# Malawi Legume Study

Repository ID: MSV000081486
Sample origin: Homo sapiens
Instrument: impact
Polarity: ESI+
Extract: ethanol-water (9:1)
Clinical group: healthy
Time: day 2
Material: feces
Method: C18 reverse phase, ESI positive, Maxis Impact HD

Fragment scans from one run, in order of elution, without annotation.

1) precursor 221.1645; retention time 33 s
90.051 4
122.058 100
123.063 7
128.108 7
140.064 4
175.084 5
184.095 7
202.108 4
221.163 31

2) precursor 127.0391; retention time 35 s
82.064 4
84.044 4
84.960 16
95.062 4
100.025 5
102.968 4
108.043 4
127.039 100

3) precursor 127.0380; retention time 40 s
81.033 5
84.960 15
102.969 4
105.015 4
127.039 100

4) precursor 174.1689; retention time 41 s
90.981 5
114.092 6
115.079 5
128.071 6
132.002 8
150.012 7
152.120 5
156.139 100
157.143 13
174.168 16

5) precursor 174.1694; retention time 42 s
85.066 6
86.056 3
98.015 4
100.027 4
114.091 3
150.018 3
156.138 100
157.142 11
159.012 4
174.167 32

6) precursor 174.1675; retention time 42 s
85.065 10
114.092 4
150.015 8
156.139 100
157.141 10
174.169 21

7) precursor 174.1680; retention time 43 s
114.091 9
150.014 5
156.138 100
157.141 14
174.167 32

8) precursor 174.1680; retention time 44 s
85.065 8
129.101 6
150.013 7
152.051 4
156.139 100
157.140 23
159.010 3
159.973 3
168.025 4
174.166 21

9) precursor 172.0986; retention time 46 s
116.991 11
119.028 12
122.021 12
143.053 14
147.989 12
148.023 23
150.016 42
156.140 100
169.002 12
172.096 36

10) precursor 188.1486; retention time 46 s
86.096 29
123.032 6
128.107 34
129.111 5
140.014 5
145.134 100
146.137 9
163.942 8
163.970 5
188.149 27

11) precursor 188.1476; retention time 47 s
86.098 52
128.107 68
130.116 7
145.109 8
145.134 100
159.968 7
160.068 6
169.138 7
181.940 7
188.149 21

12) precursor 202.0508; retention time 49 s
102.093 9
119.973 18
122.094 100
123.098 8
124.994 8
140.104 23
156.026 8
158.968 8
184.110 7
202.053 50

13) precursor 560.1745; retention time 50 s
119.972 5
122.094 31
188.984 4
197.096 5
202.051 100
203.056 9
204.046 5
220.063 32
222.062 3
381.114 31

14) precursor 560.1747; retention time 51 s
83.083 5
122.096 22
197.094 9
202.051 100
203.055 8
204.041 7
220.063 14
381.066 6
381.115 19
382.114 7

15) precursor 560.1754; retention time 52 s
122.093 14
197.097 12
202.051 100
203.053 14
220.064 23
343.762 5
347.073 6
381.110 28
398.115 8
495.061 6

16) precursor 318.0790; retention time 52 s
149.062 40
150.062 34
153.949 22
171.959 24
172.045 25
272.046 80
290.057 100
293.027 34
295.064 66
313.074 59

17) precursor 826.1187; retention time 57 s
146.059 7
188.070 20
205.095 34
206.101 11
393.979 6
475.997 5
540.010 9
622.028 100
623.034 25
639.502 5

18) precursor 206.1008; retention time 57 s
118.066 8
132.080 5
144.080 7
146.060 29
159.092 6
188.071 100
189.073 12

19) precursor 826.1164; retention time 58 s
146.060 13
159.090 7
188.069 31
189.078 8
205.096 43
540.003 7
558.028 7
622.029 100
623.036 11
747.012 6

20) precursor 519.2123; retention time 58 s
100.078 11
119.067 14
141.174 11
144.085 14
146.060 15
156.082 14
188.071 77
205.095 100
206.096 14
369.092 10

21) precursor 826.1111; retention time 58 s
188.072 15
205.096 36
231.094 5
374.997 5
404.975 4
477.991 6
617.467 4
622.026 100
623.027 15
630.176 4

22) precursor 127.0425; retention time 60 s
84.960 100
99.043 16
100.073 14

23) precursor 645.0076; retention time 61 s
194.086 75
203.057 78
206.101 78
215.060 100
337.102 97
342.839 78
353.977 72
415.502 72
477.342 72
515.125 92

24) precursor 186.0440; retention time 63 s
84.960 16
118.070 26
130.034 14
134.016 16
146.060 100
163.028 17
163.047 15
181.015 15
181.036 61
181.954 20

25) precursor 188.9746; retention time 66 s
88.953 15
90.976 17
118.064 35
125.083 14
143.068 19
144.085 19
146.059 100
147.061 34
148.977 21
170.061 28

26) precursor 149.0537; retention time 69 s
77.038 25
99.004 29
104.051 32
105.032 100
122.021 30
123.017 25
130.009 30
130.086 36

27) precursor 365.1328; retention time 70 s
197.982 12
239.834 10
242.966 10
257.027 9
300.927 14
305.065 10
337.207 10
342.950 9
343.185 9
365.137 100

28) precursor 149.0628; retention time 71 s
88.016 5
98.997 7
105.033 19
107.025 6
131.998 4
132.100 5
138.007 7
149.060 100

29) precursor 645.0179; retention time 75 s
175.033 32
219.096 24
299.969 55
303.043 24
395.031 31
440.968 24
445.490 25
522.653 39
545.132 28
645.010 100

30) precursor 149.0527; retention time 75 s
99.002 19
105.033 100
119.019 25
122.014 27
127.000 14
132.004 14
137.998 23

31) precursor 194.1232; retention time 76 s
103.037 78
111.070 59
131.029 61
140.038 68
141.968 68
149.118 54
169.974 73
170.973 100
177.015 73
184.074 51

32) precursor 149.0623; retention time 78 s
105.030 12
108.046 3
126.023 4
128.026 4
129.997 4
130.072 3
135.044 4
138.037 6
145.007 3
149.059 100

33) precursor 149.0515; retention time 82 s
105.036 100
106.033 30
122.020 43
139.040 43

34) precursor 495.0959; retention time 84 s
165.024 14
201.044 11
209.014 12
227.020 10
245.030 39
246.036 9
343.042 12
343.078 9
361.063 100
362.055 9

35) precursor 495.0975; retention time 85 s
147.014 7
201.046 17
209.013 7
227.022 7
245.035 34
263.040 5
343.051 7
361.059 100
362.014 6
362.065 22

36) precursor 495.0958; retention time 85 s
183.034 8
201.044 5
245.034 48
263.046 4
337.102 6
343.053 7
360.989 6
361.061 100
362.060 18
363.068 6

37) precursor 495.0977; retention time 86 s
183.032 10
191.007 10
209.011 13
219.058 12
227.025 24
245.033 23
343.044 14
361.057 100
362.065 34
384.080 17

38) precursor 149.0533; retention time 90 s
84.961 15
85.102 12
97.948 21
105.032 100
106.039 16
131.093 10

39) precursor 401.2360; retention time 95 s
116.073 10
163.073 10
187.109 100
187.145 27
188.109 37
215.140 15
220.065 11
240.054 10
282.038 12
399.315 34

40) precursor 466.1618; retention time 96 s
127.089 15
150.104 9
169.097 16
181.156 8
219.028 8
244.185 10
337.355 8
352.203 8
358.079 7
466.166 100

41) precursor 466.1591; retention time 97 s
169.098 12
170.997 10
183.114 10
228.984 9
240.171 11
342.970 10
391.043 9
403.982 9
424.160 12
466.162 100

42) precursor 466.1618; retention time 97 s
127.086 6
156.151 6
169.097 9
213.118 5
214.192 6
265.009 4
308.221 5
326.945 5
347.063 5
466.158 100

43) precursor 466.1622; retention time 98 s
127.079 18
139.973 12
170.099 10
201.069 20
216.868 11
290.212 12
338.104 13
379.141 11
415.011 12
466.161 100

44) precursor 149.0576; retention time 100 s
102.969 5
105.031 19
105.977 7
106.037 6
106.051 5
126.999 7
128.017 4
128.042 5
149.061 100

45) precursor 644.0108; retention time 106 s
125.032 10
229.044 10
259.985 10
339.383 10
403.449 15
419.237 10
439.075 11
467.892 10
490.400 11
644.013 100

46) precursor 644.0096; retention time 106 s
160.003 7
223.027 10
376.347 8
474.178 7
505.049 9
510.587 7
514.999 9
569.054 9
586.230 9
644.008 100

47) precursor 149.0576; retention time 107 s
105.037 5
107.027 6
122.020 14
126.035 6
131.986 6
133.044 5
145.015 4
149.059 100

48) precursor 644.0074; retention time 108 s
207.048 9
351.196 7
355.431 8
385.008 7
385.977 9
420.371 8
504.984 8
506.041 9
514.920 14
644.010 100

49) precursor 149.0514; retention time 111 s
96.053 29
103.997 16
105.036 100
106.036 25
114.962 20
124.112 19
130.008 19
132.102 23
136.958 32

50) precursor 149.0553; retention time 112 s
80.991 15
95.054 25
98.027 20
105.034 100
118.063 14
125.046 25
130.091 14
132.005 30
133.051 18
143.988 16

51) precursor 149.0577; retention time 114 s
86.113 6
105.034 26
106.991 6
122.020 11
130.081 6
139.016 7
149.059 100

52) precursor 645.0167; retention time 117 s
219.038 47
312.002 51
323.133 49
330.168 90
335.151 49
337.059 47
414.500 69
508.170 63
549.125 61
645.022 100

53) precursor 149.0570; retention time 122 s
105.008 7
105.032 23
106.046 8
119.075 8
149.059 100

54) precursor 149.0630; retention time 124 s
77.037 27
103.077 41
105.038 100
140.033 35

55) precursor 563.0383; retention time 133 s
153.075 3
156.008 5
271.028 7
293.015 100
294.016 14
295.010 11
311.023 11
426.718 4
441.495 4
499.831 3

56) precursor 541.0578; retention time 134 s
108.043 4
156.013 41
158.009 5
270.976 5
271.032 100
271.163 5
272.027 13
273.026 7
274.033 5
454.012 5

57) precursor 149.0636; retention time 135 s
99.046 5
104.012 5
105.034 8
117.011 6
123.078 5
132.003 6
149.060 100

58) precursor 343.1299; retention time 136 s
120.066 7
163.076 25
173.129 7
189.051 9
197.005 7
198.065 8
229.092 11
283.920 7
290.050 9
343.134 100

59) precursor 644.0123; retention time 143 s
227.089 10
350.953 11
421.089 8
470.190 8
479.210 8
503.682 8
508.578 12
524.931 10
582.898 9
644.009 100

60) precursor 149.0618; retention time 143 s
105.036 8
106.038 10
121.022 6
121.067 31
122.069 14
132.050 6
138.097 7
144.984 5
149.059 100

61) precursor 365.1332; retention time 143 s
120.083 16
166.059 7
217.980 7
241.040 11
253.096 10
274.915 8
319.147 7
336.077 7
337.201 9
365.135 100

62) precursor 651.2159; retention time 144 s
235.011 8
327.976 7
337.103 100
338.102 17
338.207 7
351.157 7
441.227 7
499.581 8
510.705 7
602.785 7

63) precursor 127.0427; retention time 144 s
82.064 12
84.959 33
85.964 5
98.097 7
102.970 19
109.099 7
125.042 10
127.040 100

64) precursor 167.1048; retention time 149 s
84.960 62
93.069 8
103.979 8
124.085 25
125.986 25
132.042 8
143.997 40
161.983 7
162.006 19
167.105 100

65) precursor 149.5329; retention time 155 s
84.962 32
105.034 100
106.856 35
122.016 29
132.002 34
137.174 51
138.008 44
140.032 43
140.980 47

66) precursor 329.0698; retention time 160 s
105.034 22
125.092 15
149.060 80
208.065 14
210.007 12
211.122 13
223.030 16
320.178 14
324.916 18
329.070 100

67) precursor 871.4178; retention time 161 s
115.093 11
136.076 19
185.093 14
233.152 13
381.222 11
384.155 18
385.163 11
417.237 48
622.026 21
871.425 100

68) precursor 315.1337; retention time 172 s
80.057 3
84.087 4
105.036 19
130.069 3
149.059 100
150.063 9
151.065 3
247.089 4
247.124 4
313.147 4

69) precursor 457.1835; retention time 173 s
164.071 7
203.156 7
271.081 8
272.086 7
332.040 7
332.099 100
333.062 7
333.101 16
354.184 7
457.186 6

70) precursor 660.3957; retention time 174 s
86.097 20
198.122 13
203.086 12
241.997 12
257.153 17
394.210 15
502.979 17
503.304 15
530.303 13
660.390 100

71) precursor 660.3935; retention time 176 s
130.085 5
185.095 7
203.104 7
228.134 7
299.208 4
345.219 5
430.234 5
458.294 4
529.301 11
660.393 100

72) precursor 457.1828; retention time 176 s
154.094 11
155.098 8
164.045 7
164.070 9
228.078 18
303.169 12
332.098 100
333.104 22
334.098 8
386.945 7

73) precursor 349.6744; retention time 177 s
144.054 14
180.065 13
189.072 22
207.096 19
271.132 16
293.135 13
315.186 17
319.154 13
327.654 14
349.671 100

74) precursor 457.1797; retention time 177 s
140.066 9
154.099 100
164.073 16
180.103 15
191.024 7
251.031 7
259.907 9
303.169 24
304.173 17
332.099 55

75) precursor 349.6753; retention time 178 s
86.100 14
169.100 14
201.096 11
209.088 11
235.107 14
315.202 11
319.154 13
327.662 100
328.163 27
349.672 92

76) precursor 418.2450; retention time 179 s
124.096 15
125.088 23
164.074 16
193.097 17
207.113 17
259.146 18
293.144 21
294.159 100
295.165 26
354.678 17

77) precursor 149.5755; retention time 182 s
83.079 23
105.033 100
106.038 40
116.003 21
117.016 17
117.057 14
132.000 18
146.033 35
147.029 40

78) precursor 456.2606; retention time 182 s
141.068 8
154.096 100
166.088 9
180.102 25
181.109 8
200.141 8
205.002 8
303.171 19
341.217 9
440.246 8

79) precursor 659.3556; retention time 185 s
175.071 23
229.160 57
310.142 13
376.225 13
445.260 13
510.610 12
622.028 15
650.373 13
651.370 20
659.357 100

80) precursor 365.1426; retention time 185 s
136.079 95
138.091 74
150.197 87
245.145 79
252.027 82
273.046 100
276.142 82
318.236 87
356.127 79
363.226 82

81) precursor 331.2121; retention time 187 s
121.067 7
126.089 6
149.060 67
150.061 15
173.207 7
180.101 14
209.107 10
223.114 8
263.078 6
331.210 100

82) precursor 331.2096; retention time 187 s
149.059 50
150.066 6
181.183 5
199.099 4
210.111 4
235.147 4
273.157 4
329.079 4
329.170 12
331.209 100

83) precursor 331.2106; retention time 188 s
85.029 3
149.060 41
150.062 6
197.071 3
199.106 2
206.021 4
293.216 4
299.169 3
329.187 9
331.210 100

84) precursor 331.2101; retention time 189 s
107.087 2
124.074 3
149.060 35
181.798 2
203.094 2
206.120 3
209.117 2
301.154 3
329.195 12
331.209 100

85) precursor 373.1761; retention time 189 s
78.961 14
110.075 12
159.099 11
208.059 11
226.129 11
307.990 11
326.134 11
340.219 12
355.088 10
373.171 100

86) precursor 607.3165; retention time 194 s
84.080 19
164.067 12
343.169 100
464.222 12
465.226 20
491.186 13
494.176 14
512.117 13
605.295 13
607.320 83

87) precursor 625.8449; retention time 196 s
204.973 12
212.919 11
245.936 18
393.970 18
413.977 12
477.993 21
540.010 19
622.032 79
623.031 100
624.037 24

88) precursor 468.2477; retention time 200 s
211.119 15
246.046 11
270.137 18
285.161 23
286.165 9
343.169 22
344.175 100
345.176 24
466.327 8
468.250 100

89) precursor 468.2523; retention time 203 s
211.127 8
225.137 8
285.161 24
286.161 11
343.165 16
344.172 92
345.179 23
454.285 7
466.238 9
468.251 100

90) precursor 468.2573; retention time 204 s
180.103 15
211.129 15
226.150 15
269.125 9
270.138 10
285.162 27
286.173 10
343.160 18
344.172 100
345.179 21

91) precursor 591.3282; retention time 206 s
164.073 8
211.126 6
256.161 5
269.129 6
339.017 6
342.180 7
343.168 100
344.172 17
521.331 5
588.309 5

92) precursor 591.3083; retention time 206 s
128.924 6
180.101 7
197.773 11
265.024 6
303.135 6
343.168 100
344.170 19
345.172 6
589.319 8
591.313 50

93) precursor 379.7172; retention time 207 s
112.087 100
124.074 19
166.088 20
168.111 24
190.092 14
308.672 16
317.172 25
329.189 15
343.170 18
371.209 13

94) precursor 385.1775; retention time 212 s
112.086 8
126.132 7
136.077 7
301.155 8
311.111 10
329.033 7
344.180 7
367.276 12
377.236 8
385.181 100

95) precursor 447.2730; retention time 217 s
122.105 11
184.120 12
211.131 13
331.130 17
339.171 11
405.103 11
407.164 16
444.339 17
445.219 16
447.274 100

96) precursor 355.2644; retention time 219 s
124.075 8
145.100 9
147.119 12
159.117 8
245.157 10
300.907 7
337.255 12
353.258 12
353.393 10
355.262 100

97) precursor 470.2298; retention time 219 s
213.103 9
309.127 9
317.152 11
338.112 9
344.177 9
345.144 100
346.150 16
468.202 9
468.303 22
470.229 29

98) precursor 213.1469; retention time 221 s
85.067 7
127.013 7
127.059 7
148.975 8
163.010 12
168.076 6
182.914 6
187.079 7
188.954 6
213.146 100

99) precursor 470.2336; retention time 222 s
180.104 13
213.098 9
227.045 8
239.122 6
268.122 6
285.160 11
344.170 10
345.145 100
346.150 12
468.311 11

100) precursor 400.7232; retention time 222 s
154.098 100
166.086 16
210.128 34
276.145 12
278.136 14
291.174 18
301.153 12
329.185 17
338.181 14
343.168 21
